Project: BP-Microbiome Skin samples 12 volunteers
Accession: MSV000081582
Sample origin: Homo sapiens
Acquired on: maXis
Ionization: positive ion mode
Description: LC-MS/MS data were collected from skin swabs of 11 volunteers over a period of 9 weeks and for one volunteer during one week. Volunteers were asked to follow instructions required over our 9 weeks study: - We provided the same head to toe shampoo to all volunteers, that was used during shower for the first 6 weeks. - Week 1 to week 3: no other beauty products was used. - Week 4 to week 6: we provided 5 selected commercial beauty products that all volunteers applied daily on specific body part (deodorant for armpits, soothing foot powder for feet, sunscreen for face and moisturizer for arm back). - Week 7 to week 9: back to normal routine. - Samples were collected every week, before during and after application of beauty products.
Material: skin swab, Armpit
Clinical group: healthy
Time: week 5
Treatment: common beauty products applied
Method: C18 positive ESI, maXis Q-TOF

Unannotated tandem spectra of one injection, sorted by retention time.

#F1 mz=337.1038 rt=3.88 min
peaks <- data.frame(mass = c(119.084, 123.120, 179.065, 190.134, 197.071, 209.084, 240.182, 253.042, 277.086, 295.157, 303.154, 303.213, 318.944, 337.100),
  y = c(508, 440, 550, 432, 483, 440, 491, 474, 542, 500, 432, 440, 474, 999))

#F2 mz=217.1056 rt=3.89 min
peaks <- data.frame(mass = c(97.101, 128.953, 135.081, 171.108, 172.132, 181.156, 194.948, 199.189, 212.916, 217.106),
  y = c(315, 268, 237, 237, 147, 252, 358, 337, 284, 999))

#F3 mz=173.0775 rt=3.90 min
peaks <- data.frame(mass = c(97.064, 109.100, 148.976, 149.934, 150.014, 150.811, 155.110, 173.079),
  y = c(144, 81, 355, 170, 574, 52, 433, 999))

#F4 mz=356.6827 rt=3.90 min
peaks <- data.frame(mass = c(99.082, 123.040, 147.123, 162.022, 181.097, 184.070, 197.116, 209.023, 296.949, 303.158, 315.100, 319.032, 325.108, 356.688),
  y = c(312, 324, 284, 653, 329, 999, 403, 278, 307, 335, 358, 358, 295, 392))

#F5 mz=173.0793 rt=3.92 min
peaks <- data.frame(mass = c(101.059, 112.952, 125.982, 128.077, 128.104, 130.059, 132.005, 133.970, 150.016, 154.088, 157.086, 157.120, 167.951, 173.081),
  y = c(166, 174, 186, 197, 194, 170, 256, 197, 186, 221, 182, 197, 182, 999))

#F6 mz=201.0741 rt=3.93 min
peaks <- data.frame(mass = c(114.032, 128.958, 132.112, 141.938, 155.012, 159.944, 159.969, 160.034, 162.004, 167.143, 176.969, 177.981, 181.044, 201.072),
  y = c(363, 357, 527, 309, 394, 357, 424, 303, 91, 369, 303, 272, 230, 999))

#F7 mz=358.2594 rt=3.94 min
peaks <- data.frame(mass = c(86.096, 93.068, 141.096, 167.073, 181.055, 184.073, 185.081, 197.154, 251.016, 254.215, 255.178, 353.259, 356.242, 358.259),
  y = c(283, 288, 341, 283, 341, 495, 283, 293, 360, 355, 283, 322, 408, 999))

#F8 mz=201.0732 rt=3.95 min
peaks <- data.frame(mass = c(82.947, 128.067, 128.849, 131.104, 158.066, 158.992, 177.981, 183.147, 201.076),
  y = c(256, 503, 232, 360, 616, 320, 999, 431, 791))

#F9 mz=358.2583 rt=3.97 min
peaks <- data.frame(mass = c(95.084, 104.107, 125.057, 143.996, 162.027, 184.073, 197.155, 219.910, 237.092, 269.172, 306.169, 326.051, 356.689, 358.259),
  y = c(374, 380, 380, 380, 363, 999, 340, 324, 340, 374, 413, 324, 424, 926))

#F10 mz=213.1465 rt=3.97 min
peaks <- data.frame(mass = c(89.058, 97.068, 125.986, 137.061, 144.003, 152.098, 157.123, 159.035, 175.982, 181.116, 195.121, 198.068, 211.141, 213.145),
  y = c(391, 301, 243, 371, 468, 352, 487, 307, 525, 416, 999, 442, 391, 922))

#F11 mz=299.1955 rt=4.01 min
peaks <- data.frame(mass = c(83.056, 123.115, 130.049, 137.094, 147.087, 177.108, 178.039, 195.122, 239.197, 263.165, 281.124, 283.224, 297.247, 299.192),
  y = c(279, 377, 622, 274, 313, 245, 284, 323, 348, 313, 269, 250, 245, 999))

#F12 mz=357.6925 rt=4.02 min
peaks <- data.frame(mass = c(104.108, 125.002, 144.978, 151.151, 162.030, 175.073, 184.072, 197.139, 255.105, 269.172, 298.067, 348.693, 356.175, 357.697),
  y = c(676, 899, 561, 492, 653, 492, 684, 453, 438, 453, 522, 515, 476, 999))

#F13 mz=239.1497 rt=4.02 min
peaks <- data.frame(mass = c(116.957, 123.076, 143.072, 163.076, 177.941, 181.084, 181.127, 195.121, 195.970, 201.827, 204.075, 205.201, 221.180, 236.258),
  y = c(225, 391, 458, 833, 375, 999, 466, 591, 391, 191, 400, 341, 475, 142))

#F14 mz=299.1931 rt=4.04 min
peaks <- data.frame(mass = c(101.068, 130.053, 147.080, 184.101, 221.159, 239.237, 241.082, 254.191, 257.249, 259.028, 262.959, 281.168, 283.179, 299.191),
  y = c(621, 621, 999, 648, 558, 495, 531, 504, 693, 657, 630, 486, 621, 567))

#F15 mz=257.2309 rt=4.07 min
peaks <- data.frame(mass = c(123.111, 144.995, 147.135, 161.132, 165.129, 171.035, 173.150, 174.976, 201.164, 202.109, 235.961, 236.099, 238.162, 239.149),
  y = c(495, 513, 504, 487, 739, 460, 487, 339, 547, 513, 530, 573, 443, 999))

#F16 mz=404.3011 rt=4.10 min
peaks <- data.frame(mass = c(95.084, 155.091, 212.075, 265.162, 271.210, 272.207, 324.187, 337.244, 359.137, 375.107, 387.239, 402.214, 402.270, 404.299),
  y = c(309, 295, 355, 329, 355, 309, 342, 603, 369, 402, 309, 436, 355, 999))

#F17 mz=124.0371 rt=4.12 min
peaks <- data.frame(mass = c(96.083, 100.030, 102.968, 108.042, 124.035),
  y = c(813, 842, 685, 500, 999))

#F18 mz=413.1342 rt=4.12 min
peaks <- data.frame(mass = c(142.940, 155.104, 161.135, 169.104, 197.138, 253.201, 254.197, 272.208, 288.177, 305.099, 352.166, 353.161, 385.777, 411.205),
  y = c(999, 349, 306, 448, 443, 405, 490, 344, 297, 306, 396, 302, 339, 353))

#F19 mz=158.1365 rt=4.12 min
peaks <- data.frame(mass = c(101.003, 112.077, 113.072, 148.024),
  y = c(972, 610, 999, 750))

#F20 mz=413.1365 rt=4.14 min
peaks <- data.frame(mass = c(84.090, 130.159, 136.046, 142.940, 160.117, 172.121, 191.070, 213.168, 253.195, 254.197, 297.220, 393.259, 396.260, 413.140),
  y = c(419, 397, 514, 999, 566, 514, 411, 419, 426, 624, 441, 470, 580, 610))

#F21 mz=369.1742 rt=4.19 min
peaks <- data.frame(mass = c(110.107, 157.105, 159.123, 171.119, 185.132, 188.125, 213.165, 253.198, 258.109, 265.982, 271.204, 281.166, 318.174, 351.159),
  y = c(479, 617, 503, 536, 503, 512, 999, 820, 560, 528, 577, 625, 634, 699))

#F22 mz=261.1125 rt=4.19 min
peaks <- data.frame(mass = c(109.100, 111.119, 177.001, 209.006, 225.093, 227.159, 233.036),
  y = c(999, 947, 844, 758, 551, 585, 792))

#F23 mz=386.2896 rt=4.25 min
peaks <- data.frame(mass = c(85.028, 99.048, 123.115, 141.126, 147.118, 163.142, 165.170, 167.107, 189.166, 207.167, 279.154, 309.234, 327.222, 386.288),
  y = c(157, 88, 139, 116, 87, 88, 74, 72, 85, 77, 83, 81, 98, 999))

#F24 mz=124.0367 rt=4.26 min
peaks <- data.frame(mass = c(100.034),
  y = c(999))

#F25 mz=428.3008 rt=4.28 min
peaks <- data.frame(mass = c(135.095, 137.094, 145.048, 157.048, 165.049, 167.047, 179.104, 189.165, 243.129, 269.175, 271.155, 386.195, 394.245, 428.299),
  y = c(108, 119, 123, 137, 160, 114, 129, 125, 154, 144, 121, 112, 127, 999))

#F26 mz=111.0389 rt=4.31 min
peaks <- data.frame(mass = c(88.024, 97.029),
  y = c(999, 835))

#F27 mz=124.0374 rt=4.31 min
peaks <- data.frame(mass = c(79.058, 82.023, 91.025, 107.062, 124.040),
  y = c(395, 444, 437, 312, 999))

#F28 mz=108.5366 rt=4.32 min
peaks <- data.frame(mass = c(87.002, 97.514, 98.510, 106.030),
  y = c(682, 414, 999, 479))

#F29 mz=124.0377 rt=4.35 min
peaks <- data.frame(mass = c(123.062, 123.089, 124.038, 124.086, 124.114),
  y = c(312, 270, 702, 999, 281))

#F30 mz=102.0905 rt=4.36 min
peaks <- data.frame(mass = c(79.017, 80.044, 88.020, 88.036, 90.860, 92.033, 92.903, 97.028, 100.032, 102.092),
  y = c(999, 256, 320, 378, 192, 295, 154, 455, 551, 340))

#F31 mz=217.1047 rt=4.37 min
peaks <- data.frame(mass = c(94.064, 157.026, 158.056, 159.060, 177.017, 177.125, 194.002, 200.130, 205.016, 217.101),
  y = c(184, 184, 202, 206, 166, 184, 63, 148, 242, 999))

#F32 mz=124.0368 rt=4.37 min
peaks <- data.frame(mass = c(81.078, 82.936, 85.866, 87.943, 91.029, 94.133, 116.847, 124.033),
  y = c(745, 372, 948, 931, 813, 406, 999, 864))

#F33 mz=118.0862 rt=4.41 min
peaks <- data.frame(mass = c(102.056, 118.087),
  y = c(20, 999))

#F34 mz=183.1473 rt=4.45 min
peaks <- data.frame(mass = c(97.991, 115.980, 124.035, 133.976, 141.959, 143.081, 156.140, 159.020, 159.968),
  y = c(526, 543, 438, 421, 508, 526, 421, 359, 999))

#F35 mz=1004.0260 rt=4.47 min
peaks <- data.frame(mass = c(177.054, 285.098, 325.111, 336.937, 341.169, 378.004, 471.017, 511.225, 618.215, 716.739, 791.750, 922.019, 943.987, 944.992),
  y = c(397, 362, 374, 356, 321, 427, 333, 590, 391, 304, 333, 315, 999, 356))

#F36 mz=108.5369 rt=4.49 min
peaks <- data.frame(mass = c(87.900, 98.511, 98.534),
  y = c(142, 999, 54))

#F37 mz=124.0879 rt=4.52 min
peaks <- data.frame(mass = c(83.061, 106.992, 120.010, 124.089),
  y = c(296, 275, 163, 999))

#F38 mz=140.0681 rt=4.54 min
peaks <- data.frame(mass = c(82.026, 82.050, 115.998, 123.117),
  y = c(999, 201, 105, 427))

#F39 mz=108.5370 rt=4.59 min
peaks <- data.frame(mass = c(87.745, 97.515, 98.012, 98.512, 98.556, 103.797),
  y = c(87, 286, 533, 999, 87, 180))

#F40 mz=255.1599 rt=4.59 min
peaks <- data.frame(mass = c(85.101, 105.068, 125.031, 139.110, 151.085, 167.143, 173.030, 175.155, 195.136, 197.118, 221.103, 239.149, 245.806, 255.162),
  y = c(401, 513, 434, 329, 315, 289, 296, 480, 821, 302, 440, 486, 309, 999))

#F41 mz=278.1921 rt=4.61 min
peaks <- data.frame(mass = c(91.051, 121.101, 149.022, 168.054, 176.969, 183.117, 196.982, 204.104, 216.086, 216.890, 218.104, 236.912, 249.167, 259.966),
  y = c(407, 407, 999, 301, 301, 486, 371, 442, 425, 407, 628, 389, 486, 345))

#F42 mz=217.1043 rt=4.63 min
peaks <- data.frame(mass = c(113.975, 133.965, 155.042, 157.085, 161.135, 171.142, 173.865, 183.098, 192.017, 198.152, 217.106),
  y = c(101, 326, 382, 376, 460, 253, 432, 247, 309, 309, 999))

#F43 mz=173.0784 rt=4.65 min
peaks <- data.frame(mass = c(84.960, 102.970, 109.104, 114.096, 130.062, 132.004, 140.947, 148.978, 150.014, 173.077),
  y = c(175, 242, 196, 330, 67, 345, 155, 340, 134, 999))

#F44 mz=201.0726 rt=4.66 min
peaks <- data.frame(mass = c(97.989, 128.953, 143.996, 156.175, 158.990, 159.969, 162.019, 165.978, 167.073, 169.058, 179.802, 184.125, 201.073),
  y = c(458, 999, 108, 416, 416, 258, 550, 474, 508, 325, 166, 433, 591))

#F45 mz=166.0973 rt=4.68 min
peaks <- data.frame(mass = c(77.967, 115.145, 120.084, 121.062, 124.086, 125.057, 125.987, 126.894, 133.067, 137.063, 143.992, 149.080, 151.096, 162.009),
  y = c(504, 603, 729, 468, 999, 666, 450, 378, 558, 603, 495, 423, 513, 468))

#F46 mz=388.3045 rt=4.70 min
peaks <- data.frame(mass = c(85.037, 97.062, 103.042, 143.993, 175.120, 177.057, 210.192, 219.136, 269.083, 287.162, 297.144, 369.025, 369.125, 388.307),
  y = c(259, 169, 233, 327, 267, 158, 165, 180, 255, 180, 225, 218, 282, 999))

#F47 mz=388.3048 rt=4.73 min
peaks <- data.frame(mass = c(95.016, 95.090, 113.098, 159.123, 165.088, 179.182, 191.177, 281.154, 311.221, 327.240, 329.206, 341.000, 386.292, 388.305),
  y = c(200, 188, 169, 156, 213, 194, 175, 156, 175, 188, 162, 181, 188, 999))

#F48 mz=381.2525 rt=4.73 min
peaks <- data.frame(mass = c(88.904, 117.092, 191.128, 231.194, 269.759, 276.193, 288.109, 335.126, 335.217, 343.213, 371.171, 379.102, 379.427, 381.252),
  y = c(136, 128, 95, 105, 126, 124, 118, 157, 107, 97, 101, 105, 140, 999))

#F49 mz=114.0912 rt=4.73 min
peaks <- data.frame(mass = c(113.070, 113.977, 114.068, 114.092),
  y = c(259, 227, 243, 999))

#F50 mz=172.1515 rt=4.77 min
peaks <- data.frame(mass = c(100.078, 114.092, 116.092, 120.064, 128.105, 129.113, 140.106, 142.121, 153.090, 154.123, 156.136, 160.958, 170.150, 172.151),
  y = c(87, 164, 77, 77, 210, 93, 164, 178, 77, 97, 143, 113, 143, 999))

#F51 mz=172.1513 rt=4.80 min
peaks <- data.frame(mass = c(84.962, 114.091, 115.096, 126.086, 128.110, 130.059, 132.101, 135.125, 142.124, 143.086, 153.856, 156.137, 168.136, 172.152),
  y = c(160, 202, 135, 188, 163, 152, 191, 182, 292, 194, 191, 191, 138, 999))

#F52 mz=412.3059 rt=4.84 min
peaks <- data.frame(mass = c(99.083, 117.088, 131.081, 133.101, 155.101, 162.924, 233.190, 238.110, 240.231, 296.131, 312.282, 353.987, 390.005, 412.306),
  y = c(94, 94, 83, 89, 80, 80, 90, 85, 89, 83, 83, 82, 94, 999))

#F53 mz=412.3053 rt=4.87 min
peaks <- data.frame(mass = c(81.068, 85.028, 153.060, 161.135, 183.061, 234.199, 256.870, 293.169, 298.026, 301.136, 356.036, 357.215, 365.023, 412.302),
  y = c(306, 281, 331, 281, 306, 311, 326, 341, 316, 291, 326, 341, 351, 999))

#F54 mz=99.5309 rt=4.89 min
peaks <- data.frame(mass = c(97.029, 97.125, 97.162),
  y = c(999, 403, 313))

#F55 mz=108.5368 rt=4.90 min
peaks <- data.frame(mass = c(98.511, 106.034),
  y = c(999, 457))

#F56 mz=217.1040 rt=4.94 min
peaks <- data.frame(mass = c(155.002, 194.984, 198.113, 200.094, 211.017, 217.104),
  y = c(135, 132, 220, 237, 183, 999))

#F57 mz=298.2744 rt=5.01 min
peaks <- data.frame(mass = c(97.099, 109.102, 155.059, 155.108, 161.019, 190.167, 219.212, 237.144, 240.132, 261.224, 265.998, 279.228, 280.257, 280.314),
  y = c(451, 511, 363, 355, 385, 377, 451, 451, 355, 444, 422, 999, 859, 392))

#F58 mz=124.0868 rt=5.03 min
peaks <- data.frame(mass = c(106.879, 124.086),
  y = c(53, 999))

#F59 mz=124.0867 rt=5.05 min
peaks <- data.frame(mass = c(84.960, 124.087),
  y = c(126, 999))

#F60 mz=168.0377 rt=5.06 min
peaks <- data.frame(mass = c(99.064, 109.094, 144.001, 150.053, 151.009, 151.094, 152.179, 153.068, 153.851, 168.037),
  y = c(275, 321, 210, 129, 999, 222, 93, 350, 105, 549))

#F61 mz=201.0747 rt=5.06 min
peaks <- data.frame(mass = c(82.944, 106.990, 155.976, 156.175, 167.102, 170.072, 182.056, 201.076),
  y = c(999, 500, 711, 984, 575, 984, 984, 832))

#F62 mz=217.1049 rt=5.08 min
peaks <- data.frame(mass = c(87.041, 123.087, 130.003, 157.105, 165.993, 169.987, 200.994, 215.064, 217.105),
  y = c(468, 298, 581, 432, 376, 276, 290, 425, 999))

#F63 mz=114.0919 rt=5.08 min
peaks <- data.frame(mass = c(113.068, 114.062, 114.092),
  y = c(319, 328, 999))

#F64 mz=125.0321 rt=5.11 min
peaks <- data.frame(mass = c(84.963, 102.976, 106.994, 114.047),
  y = c(999, 899, 685, 970))

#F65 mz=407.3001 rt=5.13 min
peaks <- data.frame(mass = c(99.078, 100.084, 139.150, 157.122, 175.160, 190.856, 202.955, 205.198, 225.932, 304.165, 309.234, 391.321, 405.229, 405.295),
  y = c(360, 398, 360, 999, 461, 436, 443, 367, 424, 367, 379, 367, 373, 417))

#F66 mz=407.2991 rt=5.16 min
peaks <- data.frame(mass = c(99.080, 117.107, 118.094, 157.122, 175.131, 179.994, 189.165, 215.166, 268.917, 331.827, 340.758, 382.147, 383.134, 407.296),
  y = c(999, 491, 550, 880, 440, 711, 466, 500, 449, 449, 466, 500, 500, 567))

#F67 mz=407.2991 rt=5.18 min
peaks <- data.frame(mass = c(99.080, 101.060, 117.090, 135.120, 157.121, 171.126, 215.143, 216.168, 237.898, 251.183, 268.249, 349.257, 359.337, 405.262),
  y = c(999, 447, 500, 561, 938, 447, 456, 824, 464, 526, 482, 587, 552, 456))

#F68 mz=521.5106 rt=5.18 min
peaks <- data.frame(mass = c(112.899, 127.073, 189.089, 227.168, 259.166, 271.086, 319.082, 413.095, 439.958, 498.496, 498.580, 507.502, 519.296, 519.342),
  y = c(419, 518, 482, 455, 464, 446, 535, 518, 464, 606, 410, 419, 419, 999))

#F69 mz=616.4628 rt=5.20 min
peaks <- data.frame(mass = c(99.078, 115.077, 117.088, 140.959, 175.128, 176.135, 191.139, 255.162, 287.159, 303.137, 328.766, 405.958, 599.433, 616.468),
  y = c(400, 462, 902, 386, 400, 407, 441, 407, 386, 462, 407, 420, 964, 999))

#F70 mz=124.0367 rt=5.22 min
peaks <- data.frame(mass = c(96.081, 105.070, 121.103, 124.036),
  y = c(500, 474, 144, 999))

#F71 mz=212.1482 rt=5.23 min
peaks <- data.frame(mass = c(149.058, 153.051, 172.954, 175.152, 185.108, 193.125, 195.125),
  y = c(903, 999, 865, 615, 711, 922, 730))

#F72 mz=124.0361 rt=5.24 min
peaks <- data.frame(mass = c(100.033, 106.075, 124.035),
  y = c(858, 646, 999))

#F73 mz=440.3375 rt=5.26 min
peaks <- data.frame(mass = c(99.080, 109.098, 147.114, 168.144, 175.036, 195.172, 195.965, 279.231, 291.986, 300.905, 365.183, 378.089, 438.314, 440.338),
  y = c(105, 117, 104, 108, 97, 102, 100, 122, 110, 104, 104, 107, 136, 999))

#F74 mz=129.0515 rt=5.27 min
peaks <- data.frame(mass = c(80.051, 82.866, 83.049, 87.019, 97.027, 111.111),
  y = c(814, 243, 699, 999, 999, 828))

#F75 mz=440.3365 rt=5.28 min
peaks <- data.frame(mass = c(87.045, 99.078, 147.116, 153.124, 159.115, 163.118, 165.126, 218.903, 227.030, 269.149, 279.237, 297.991, 374.183, 440.336),
  y = c(46, 75, 65, 43, 46, 42, 73, 43, 41, 59, 108, 48, 44, 999))

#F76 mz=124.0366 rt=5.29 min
peaks <- data.frame(mass = c(88.023, 107.058, 115.965, 124.039),
  y = c(565, 367, 485, 999))

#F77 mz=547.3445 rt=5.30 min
peaks <- data.frame(mass = c(125.064, 128.987, 135.078, 167.042, 171.139, 177.112, 208.173, 337.112, 337.237, 386.769, 413.261, 413.806, 434.226, 547.337),
  y = c(478, 452, 615, 427, 495, 478, 461, 461, 487, 470, 470, 623, 504, 999))

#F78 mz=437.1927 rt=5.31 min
peaks <- data.frame(mass = c(131.081, 147.133, 168.036, 206.822, 215.960, 251.236, 279.270, 280.251, 321.177, 377.312, 391.215, 408.739, 417.019, 437.193),
  y = c(90, 88, 85, 103, 91, 90, 96, 85, 95, 108, 91, 88, 123, 999))

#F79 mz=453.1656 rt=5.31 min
peaks <- data.frame(mass = c(123.084, 209.081, 214.057, 239.157, 243.117, 299.128, 311.139, 341.242, 387.250, 409.181, 418.482, 437.305, 451.089, 453.166),
  y = c(124, 151, 153, 178, 124, 136, 116, 124, 114, 136, 119, 139, 124, 999))

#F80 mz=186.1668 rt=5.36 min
peaks <- data.frame(mass = c(84.958, 85.099, 100.076, 114.090, 129.118, 136.963, 142.124, 156.140, 157.143, 162.002, 169.089, 170.153, 184.173, 186.167),
  y = c(107, 107, 158, 179, 128, 139, 265, 99, 179, 105, 139, 116, 120, 999))

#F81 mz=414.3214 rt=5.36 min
peaks <- data.frame(mass = c(85.025, 103.049, 119.086, 135.082, 144.107, 177.091, 203.153, 278.162, 354.171, 367.229, 371.175, 374.180, 412.301, 414.321),
  y = c(79, 87, 600, 74, 97, 87, 96, 86, 86, 93, 83, 80, 153, 999))

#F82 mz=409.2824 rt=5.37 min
peaks <- data.frame(mass = c(114.093, 115.109, 141.126, 205.190, 216.179, 223.144, 251.202, 262.254, 268.266, 271.066, 325.165, 327.312, 395.295, 409.280),
  y = c(134, 127, 127, 123, 141, 120, 116, 136, 208, 127, 123, 157, 150, 999))

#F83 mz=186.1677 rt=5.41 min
peaks <- data.frame(mass = c(100.080, 103.983, 129.111, 133.967, 142.129, 142.162, 143.960, 154.125, 156.133, 161.966, 162.004, 169.148, 181.954, 186.168),
  y = c(221, 231, 245, 146, 217, 190, 156, 173, 184, 197, 153, 173, 187, 999))

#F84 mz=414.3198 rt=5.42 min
peaks <- data.frame(mass = c(85.026, 144.103, 227.126, 251.161, 255.063, 281.217, 335.195, 353.124, 355.151, 357.200, 371.259, 374.183, 412.210, 414.318),
  y = c(271, 382, 333, 265, 370, 339, 339, 290, 271, 333, 407, 358, 271, 999))

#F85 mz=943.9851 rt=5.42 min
peaks <- data.frame(mass = c(205.082, 269.269, 280.857, 306.232, 341.109, 393.310, 443.279, 474.128, 755.225, 764.463, 874.509, 907.403, 941.124, 943.988),
  y = c(253, 268, 268, 259, 313, 711, 353, 343, 244, 288, 278, 263, 263, 999))

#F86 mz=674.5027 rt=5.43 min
peaks <- data.frame(mass = c(117.092, 118.094, 155.148, 175.132, 247.166, 288.916, 291.256, 341.117, 393.310, 394.355, 489.122, 657.474, 659.470, 674.502),
  y = c(290, 253, 184, 290, 234, 219, 194, 203, 315, 228, 212, 290, 215, 999))

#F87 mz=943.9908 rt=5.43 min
peaks <- data.frame(mass = c(164.165, 175.031, 261.067, 268.262, 318.840, 333.197, 335.214, 385.090, 393.302, 394.320, 523.855, 866.807, 873.193, 943.986),
  y = c(135, 125, 123, 300, 148, 165, 143, 125, 180, 118, 133, 153, 165, 999))

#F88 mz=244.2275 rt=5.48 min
peaks <- data.frame(mass = c(95.085, 142.946, 152.967, 163.081, 178.018, 185.040, 187.093, 191.180, 201.133, 205.022, 227.207, 228.209, 242.287, 244.230),
  y = c(625, 395, 439, 302, 460, 273, 302, 381, 367, 424, 331, 374, 431, 999))

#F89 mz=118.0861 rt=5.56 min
peaks <- data.frame(mass = c(118.086, 118.416),
  y = c(999, 48))

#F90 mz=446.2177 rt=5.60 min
peaks <- data.frame(mass = c(105.036, 129.127, 130.084, 132.100, 182.905, 219.177, 340.138, 366.316, 389.052, 403.164, 407.060, 415.806, 425.798, 426.289),
  y = c(193, 169, 214, 999, 175, 178, 162, 169, 187, 190, 235, 217, 376, 202))

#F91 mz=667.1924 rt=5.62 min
peaks <- data.frame(mass = c(98.922, 159.113, 241.153, 291.202, 323.275, 337.107, 337.193, 338.106, 353.076, 354.079, 355.092, 355.219, 469.129, 513.326),
  y = c(359, 287, 353, 297, 297, 456, 369, 282, 999, 461, 343, 328, 359, 297))
